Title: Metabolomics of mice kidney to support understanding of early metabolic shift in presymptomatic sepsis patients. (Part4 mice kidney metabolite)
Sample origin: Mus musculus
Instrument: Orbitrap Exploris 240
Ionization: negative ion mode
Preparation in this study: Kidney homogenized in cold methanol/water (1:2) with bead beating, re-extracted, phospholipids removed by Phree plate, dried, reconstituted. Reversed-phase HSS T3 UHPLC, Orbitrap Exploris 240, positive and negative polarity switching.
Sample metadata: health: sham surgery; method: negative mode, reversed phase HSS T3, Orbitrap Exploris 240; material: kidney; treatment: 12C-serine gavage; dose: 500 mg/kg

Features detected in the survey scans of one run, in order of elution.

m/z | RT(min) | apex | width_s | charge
238.875 | 5.62 | 7.8e4 | 11 | -
511.793 | 5.62 | 6.5e4 | 12 | -
133.907 | 5.62 | 6.3e4 | 3 | -
199.899 | 5.62 | 5.6e4 | 12 | -
303.913 | 5.62 | 5.2e4 | 10 | -
568.310 | 5.62 | 4.9e4 | 3 | -
216.981 | 5.63 | 1.7e5 | 4 | -
197.902 | 5.63 | 1.4e5 | 12 | -
307.856 | 5.63 | 1.0e5 | 12 | -
172.830 | 5.63 | 9.6e4 | 12 | -
189.858 | 5.63 | 9.1e4 | 13 | -
325.989 | 5.63 | 6.8e4 | 3 | -
304.097 | 5.63 | 6.7e4 | 3 | -
346.046 | 5.63 | 6.3e4 | 3 | -
336.018 | 5.63 | 6.0e4 | 3 | -
494.790 | 5.63 | 5.3e4 | 13 | -
187.873 | 5.63 | 5.1e4 | 11 | -
170.871 | 5.64 | 2.1e5 | 13 | -
134.988 | 5.64 | 7.3e4 | 13 | -
223.902 | 5.64 | 6.9e4 | 10 | -
332.183 | 5.64 | 6.5e4 | 3 | -
465.787 | 5.64 | 6.2e4 | 13 | -
246.992 | 5.65 | 1.1e5 | 4 | -
477.193 | 5.65 | 6.0e4 | 3 | -
239.053 | 5.66 | 1.6e5 | 4 | 1
170.833 | 5.66 | 1.5e5 | 12 | -
424.057 | 5.66 | 1.4e5 | 3 | -
317.125 | 5.66 | 1.3e5 | 3 | -
404.000 | 5.66 | 1.1e5 | 3 | -
414.028 | 5.66 | 1.1e5 | 3 | -
316.188 | 5.66 | 4.7e4 | 2 | -
272.162 | 5.68 | 5.7e4 | 3 | -
344.182 | 5.68 | 5.2e4 | 2 | -
187.109 | 5.69 | 2.9e5 | 3 | -
306.008 | 5.69 | 1.6e5 | 3 | -
316.036 | 5.69 | 1.4e5 | 3 | -
341.984 | 5.69 | 1.3e5 | 3 | -
343.981 | 5.69 | 8.2e4 | 3 | -
492.246 | 5.69 | 7.4e4 | 3 | -
308.004 | 5.69 | 6.1e4 | 3 | -
360.177 | 5.69 | 5.8e4 | 3 | -
285.107 | 5.69 | 4.9e4 | 3 | -
316.152 | 5.69 | 4.7e4 | 5 | -
126.881 | 5.70 | 2.4e5 | 13 | -
164.836 | 5.70 | 1.8e5 | 37 | -
748.436 | 5.70 | 1.2e5 | 3 | 1
256.955 | 5.70 | 1.1e5 | 13 | -
149.887 | 5.70 | 7.7e4 | 12 | -
219.845 | 5.71 | 2.4e5 | 11 | -
229.874 | 5.71 | 2.2e5 | 12 | -
172.868 | 5.71 | 1.4e5 | 13 | -
332.183 | 5.71 | 1.3e5 | 3 | -
255.822 | 5.71 | 9.5e4 | 11 | -
248.887 | 5.71 | 8.9e4 | 11 | -
265.851 | 5.71 | 5.3e4 | 11 | -
275.880 | 5.71 | 4.6e4 | 10 | -
293.885 | 5.71 | 4.5e4 | 10 | -
207.837 | 5.72 | 2.6e5 | 11 | -
205.840 | 5.72 | 2.3e5 | 11 | -
221.842 | 5.72 | 1.6e5 | 11 | -
346.162 | 5.72 | 1.5e5 | 3 | -
231.135 | 5.72 | 1.3e5 | 3 | -
167.928 | 5.72 | 1.3e5 | 12 | -
197.808 | 5.72 | 1.0e5 | 12 | -
161.850 | 5.72 | 1.0e5 | 10 | -
231.871 | 5.72 | 9.2e4 | 11 | -
209.834 | 5.72 | 8.3e4 | 11 | -
195.811 | 5.72 | 8.2e4 | 12 | -
148.879 | 5.72 | 8.0e4 | 12 | -
201.889 | 5.72 | 7.7e4 | 12 | -
129.867 | 5.72 | 6.6e4 | 12 | -
248.903 | 5.72 | 6.0e4 | 11 | -
569.342 | 5.72 | 6.0e4 | 3 | -
228.846 | 5.72 | 5.3e4 | 5 | -
243.890 | 5.72 | 5.2e4 | 11 | -
119.908 | 5.72 | 5.0e4 | 10 | -
257.819 | 5.73 | 8.1e4 | 12 | -
257.914 | 5.73 | 6.9e4 | 12 | -
133.907 | 5.73 | 5.7e4 | 8 | -
131.035 | 5.74 | 3.3e5 | 3 | -
712.473 | 5.74 | 1.7e5 | 3 | -
187.861 | 5.74 | 1.6e5 | 13 | -
371.266 | 5.74 | 1.4e5 | 3 | -
168.836 | 5.74 | 1.0e5 | 12 | -
338.136 | 5.74 | 8.9e4 | 3 | -
255.900 | 5.74 | 8.9e4 | 3 | -
257.897 | 5.74 | 5.7e4 | 3 | -
265.929 | 5.74 | 4.5e4 | 3 | -
185.845 | 5.76 | 1.4e5 | 12 | -
385.161 | 5.76 | 9.8e4 | 3 | -
380.157 | 5.76 | 6.8e4 | 3 | -
188.093 | 5.76 | 5.3e4 | 3 | -
279.135 | 5.77 | 2.5e5 | 3 | -
273.109 | 5.77 | 5.4e4 | 3 | -
157.872 | 5.78 | 1.3e5 | 61 | -
174.077 | 5.78 | 1.2e5 | 3 | -
246.992 | 5.78 | 1.0e5 | 4 | -
385.007 | 5.78 | 7.9e4 | 4 | -
274.093 | 5.78 | 6.3e4 | 3 | -
277.119 | 5.78 | 6.2e4 | 4 | -
857.438 | 5.78 | 6.0e4 | 3 | -
290.115 | 5.78 | 5.7e4 | 3 | -
194.046 | 5.79 | 3.3e5 | 3 | -
318.029 | 5.79 | 3.1e5 | 3 | 1
272.023 | 5.79 | 3.1e5 | 3 | -
317.020 | 5.79 | 2.9e5 | 4 | -
162.982 | 5.79 | 2.7e5 | 9 | -
254.080 | 5.79 | 2.6e5 | 3 | -
378.945 | 5.79 | 2.2e5 | 3 | -
461.172 | 5.79 | 2.1e5 | 2 | -
286.091 | 5.79 | 2.0e5 | 3 | -
380.942 | 5.79 | 2.0e5 | 3 | -
288.067 | 5.79 | 1.7e5 | 3 | -
528.098 | 5.79 | 1.7e5 | 2 | -
301.026 | 5.79 | 1.7e5 | 3 | -
146.082 | 5.79 | 1.6e5 | 3 | -
421.210 | 5.79 | 1.4e5 | 3 | -
366.982 | 5.79 | 1.3e5 | 3 | -
353.967 | 5.79 | 1.2e5 | 3 | -
417.953 | 5.79 | 1.2e5 | 3 | -
304.996 | 5.79 | 1.1e5 | 3 | -
351.970 | 5.79 | 1.1e5 | 3 | -
329.998 | 5.79 | 1.1e5 | 4 | -
313.026 | 5.79 | 1.0e5 | 3 | -
219.101 | 5.79 | 1.0e5 | 4 | -
244.100 | 5.79 | 1.0e5 | 3 | -
365.974 | 5.79 | 9.8e4 | 4 | -
386.015 | 5.79 | 9.0e4 | 3 | -
346.962 | 5.79 | 8.6e4 | 3 | -
354.078 | 5.79 | 8.4e4 | 2 | -
256.077 | 5.79 | 8.1e4 | 3 | -
370.995 | 5.79 | 7.6e4 | 4 | -
355.965 | 5.79 | 7.4e4 | 3 | -
402.979 | 5.79 | 7.1e4 | 4 | -
382.939 | 5.79 | 7.0e4 | 3 | -
341.981 | 5.79 | 6.6e4 | 3 | -
347.970 | 5.79 | 6.3e4 | 3 | -
269.020 | 5.79 | 5.7e4 | 4 | -
403.068 | 5.79 | 5.4e4 | 3 | -
274.023 | 5.79 | 4.9e4 | 2 | -
393.214 | 5.79 | 4.8e4 | 3 | -
337.003 | 5.79 | 4.8e4 | 3 | -
113.989 | 5.80 | 1.3e5 | 4 | -
100.004 | 5.80 | 9.4e4 | 3 | -
507.131 | 5.80 | 6.8e4 | 3 | -
589.285 | 5.80 | 5.9e4 | 3 | -
368.979 | 5.80 | 5.8e4 | 3 | -
358.070 | 5.80 | 5.3e4 | 3 | -
383.011 | 5.80 | 5.2e4 | 3 | -
340.973 | 5.80 | 5.0e4 | 3 | -
260.072 | 5.80 | 4.9e4 | 4 | -
306.004 | 5.80 | 4.5e4 | 3 | -
247.112 | 5.81 | 2.8e5 | 3 | -
669.791 | 5.81 | 6.1e4 | 3 | -
482.025 | 5.81 | 5.9e4 | 3 | -
615.290 | 5.81 | 5.1e4 | 3 | -
450.089 | 5.81 | 4.5e4 | 3 | -
272.162 | 5.82 | 6.5e4 | 3 | -
204.124 | 5.82 | 5.0e4 | 3 | -
358.198 | 5.83 | 2.3e5 | 3 | -
286.177 | 5.83 | 7.9e4 | 4 | -
245.114 | 5.84 | 2.0e5 | 3 | -
227.104 | 5.84 | 1.0e5 | 2 | -
332.031 | 5.84 | 8.5e4 | 3 | -
311.974 | 5.84 | 7.4e4 | 3 | -
473.187 | 5.84 | 4.6e4 | 3 | -
130.087 | 5.84 | 4.6e4 | 4 | -
207.837 | 5.86 | 2.0e5 | 15 | -
197.902 | 5.86 | 1.3e5 | 19 | -
595.358 | 5.86 | 1.3e5 | 3 | -
549.235 | 5.86 | 1.1e5 | 3 | -
290.013 | 5.86 | 1.1e5 | 3 | -
163.847 | 5.86 | 8.5e4 | 15 | -
161.850 | 5.86 | 7.6e4 | 15 | -
348.995 | 5.86 | 7.2e4 | 3 | -
329.983 | 5.86 | 6.1e4 | 3 | -
366.015 | 5.86 | 5.9e4 | 3 | -
355.987 | 5.86 | 5.9e4 | 3 | -
248.904 | 5.86 | 5.6e4 | 21 | -
223.902 | 5.86 | 5.4e4 | 21 | -
228.846 | 5.86 | 4.8e4 | 9 | -
279.905 | 5.86 | 4.7e4 | 9 | -
187.873 | 5.86 | 4.6e4 | 16 | -
301.049 | 5.87 | 1.7e5 | 3 | -
300.041 | 5.87 | 1.3e5 | 3 | -
291.021 | 5.87 | 1.2e5 | 3 | -
303.050 | 5.87 | 8.1e4 | 3 | -
269.112 | 5.87 | 8.1e4 | 3 | -
231.871 | 5.87 | 7.6e4 | 21 | -
121.029 | 5.87 | 7.3e4 | 3 | -
344.051 | 5.87 | 7.2e4 | 3 | -
446.980 | 5.87 | 6.1e4 | 3 | -
414.034 | 5.87 | 6.1e4 | 3 | -
317.093 | 5.87 | 5.6e4 | 3 | -
334.023 | 5.87 | 5.1e4 | 3 | -
359.024 | 5.87 | 4.7e4 | 3 | -
404.005 | 5.87 | 4.6e4 | 3 | -
157.135 | 5.87 | 4.6e4 | 3 | -
102.949 | 5.88 | 2.8e5 | 67 | -
330.052 | 5.89 | 3.2e5 | 3 | -
